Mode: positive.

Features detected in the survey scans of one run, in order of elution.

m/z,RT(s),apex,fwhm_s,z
733.446,855,3.6e1,5,1
286.915,855,1.4e1,7,-
438.401,855,1.0e1,9,-
549.428,856,3.9e1,6,-
538.534,856,1.1e1,6,-
101.071,856,2.6e1,5,-
165.995,856,1.7e1,4,-
526.430,856,1.5e1,7,-
658.518,856,1.1e1,9,-
408.361,856,8.1e0,4,-
433.234,856,8.1e0,3,-
284.919,857,2.5e1,8,-
841.521,857,9.1e0,4,-
244.884,857,8.1e0,4,-
447.262,858,1.7e1,2,-
101.076,858,1.5e1,5,-
165.989,859,2.3e1,7,-
584.464,859,8.1e0,5,-
633.416,860,1.5e1,7,-
182.197,860,9.9e0,4,-
662.670,860,8.1e0,5,-
480.455,860,1.1e1,3,-
571.468,861,1.4e1,12,-
564.552,861,1.0e1,8,-
110.020,862,2.3e1,5,-
438.392,862,1.4e1,2,-
570.469,862,1.3e1,5,-
145.958,863,2.6e1,15,-
101.508,863,1.7e1,7,-
622.631,863,8.1e0,2,-
245.885,863,2.0e1,6,-
478.445,863,1.0e1,4,-
554.450,864,1.1e1,2,-
606.597,864,9.1e0,3,-
391.815,864,9.1e0,4,-
243.892,864,4.6e1,4,-
840.520,864,1.6e1,4,-
552.544,864,1.2e1,3,-
443.334,865,1.7e1,5,-
313.911,865,1.4e1,4,-
138.977,865,1.3e1,7,-
494.460,865,1.0e1,5,-
137.966,865,1.2e1,3,-
518.471,865,8.1e0,2,-
618.615,866,1.1e1,3,-
110.018,866,1.8e1,17,-
114.013,866,1.0e1,5,-
101.012,866,8.1e0,6,-
453.796,867,1.0e1,4,-
574.537,867,9.1e0,3,-
401.289,867,9.1e0,6,-
621.619,867,8.1e0,7,-
541.183,867,2.8e1,4,-
487.373,867,9.1e0,5,-
258.919,867,8.7e0,5,-
182.966,868,3.9e1,4,-
896.419,868,1.3e1,6,-
182.194,868,1.1e1,4,-
841.500,868,8.1e0,5,-
840.520,868,1.7e1,5,-
113.965,868,1.3e1,4,-
244.890,868,1.1e1,4,-
433.245,868,1.0e1,4,-
466.430,869,1.6e1,4,-
101.073,869,2.9e1,9,-
550.529,869,1.4e1,8,-
817.503,869,8.1e0,3,-
186.983,870,3.6e1,7,-
367.197,870,2.9e1,5,-
101.009,870,1.2e1,10,-
312.266,870,1.9e1,6,-
158.968,870,1.8e1,3,1
861.484,870,1.2e1,6,-
607.593,870,8.8e0,5,-
467.266,871,2.3e1,5,-
241.887,871,1.6e1,5,-
286.912,871,1.3e1,4,-
271.095,871,3.2e1,7,-
606.605,871,1.4e1,5,-
442.451,871,1.3e1,7,1
138.980,871,1.2e1,5,-
897.413,872,1.6e1,3,-
542.195,872,1.2e1,3,-
571.480,872,1.0e1,7,-
145.960,872,2.6e1,3,-
839.512,873,3.1e1,4,-
271.099,873,2.7e1,7,-
244.890,873,1.2e1,9,-
433.235,873,1.0e1,5,-
560.515,873,8.1e0,8,-
141.988,873,2.9e1,3,-
302.981,873,1.5e1,5,-
537.187,873,1.3e1,9,-
338.352,873,1.1e1,5,-
102.126,873,8.1e0,6,-
290.611,874,1.8e1,10,-
594.593,874,1.3e1,8,-
186.986,874,3.3e1,6,-
284.917,874,2.6e1,4,-
634.631,874,8.2e0,9,-
927.232,875,1.2e1,5,-
536.189,875,1.2e1,6,-
143.965,875,4.7e1,4,-
639.127,875,2.1e1,7,-
856.528,875,1.3e1,4,-
223.991,876,2.9e1,15,-
113.969,876,1.9e1,4,-
144.986,876,1.3e1,6,-
453.790,876,1.2e1,7,-
512.532,876,9.1e0,6,-
269.096,876,9.1e0,12,-
245.884,877,2.9e1,7,-
312.268,877,1.5e1,4,-
271.100,877,3.0e1,4,-
540.194,877,2.9e1,18,-
483.278,877,2.6e1,12,-
508.487,877,1.4e1,4,-
538.527,877,1.3e1,4,-
568.597,877,1.0e1,5,-
115.970,878,2.3e1,7,-
578.194,878,1.2e1,9,-
449.248,878,1.2e1,3,-
644.622,878,1.2e1,5,-
541.187,879,4.1e1,14,-
142.991,879,1.9e1,9,-
542.206,880,1.3e1,7,-
605.593,880,9.4e0,3,-
662.652,880,9.3e0,4,-
272.096,880,8.1e0,7,-
638.301,880,2.6e1,6,-
165.994,880,2.0e1,3,-
618.589,880,1.1e1,7,-
552.548,881,1.9e1,5,-
596.623,881,9.1e0,4,-
145.959,881,3.4e1,6,-
290.613,881,2.2e1,7,-
965.531,881,1.4e1,6,-
574.530,881,1.3e1,9,-
616.590,881,1.1e1,5,-
840.495,882,1.5e1,10,-
639.116,882,1.8e1,3,-
270.599,882,1.7e1,8,-
564.555,882,1.5e1,6,-
113.966,882,1.1e1,7,-
544.485,882,9.1e0,5,-
541.201,883,3.8e1,6,-
594.593,883,1.4e1,7,-
965.548,883,1.2e1,5,-
271.099,883,3.5e1,5,-
115.965,883,2.2e1,6,-
241.889,883,1.5e1,3,-
182.193,883,1.4e1,11,-
158.965,883,1.4e1,6,-
646.640,883,1.2e1,5,-
539.535,883,9.1e0,7,-
182.965,884,4.2e1,15,-
186.981,884,3.8e1,11,-
622.612,884,1.6e1,5,-
895.426,884,2.1e1,8,-
650.687,884,1.1e1,5,-
532.484,884,1.0e1,3,-
313.273,885,3.5e1,6,-
562.546,885,1.2e1,4,-
640.585,885,8.5e0,4,-
552.546,885,1.5e1,5,-
117.961,885,1.1e1,8,-
593.576,885,1.1e1,3,-
291.608,886,1.0e1,4,-
540.556,886,1.5e1,6,-
662.665,886,1.4e1,6,-
526.529,887,1.6e1,2,-
449.248,887,1.5e1,3,-
618.600,887,1.3e1,4,-
608.617,887,1.2e1,5,-
286.906,887,1.2e1,6,-
856.541,887,1.2e1,5,-
558.504,887,9.1e0,5,-
110.020,887,2.1e1,11,-
508.490,887,1.9e1,7,-
510.501,887,1.3e1,4,-
478.444,887,1.1e1,13,-
494.481,888,2.4e1,6,-
244.892,888,1.5e1,4,-
480.448,888,1.3e1,3,-
621.606,888,1.3e1,5,-
610.630,888,1.2e1,5,-
137.966,888,1.0e1,5,-
453.799,888,1.0e1,6,-
518.466,888,9.1e0,6,-
445.323,888,9.1e0,5,-
271.096,888,2.3e1,9,-
576.552,888,1.7e1,5,-
628.597,888,8.5e0,5,-
541.193,889,3.8e1,7,-
622.627,889,1.5e1,4,-
141.988,889,3.8e1,5,-
566.557,889,2.4e1,8,-
102.132,889,1.3e1,10,-
588.556,889,1.2e1,12,-
142.995,890,2.5e1,12,-
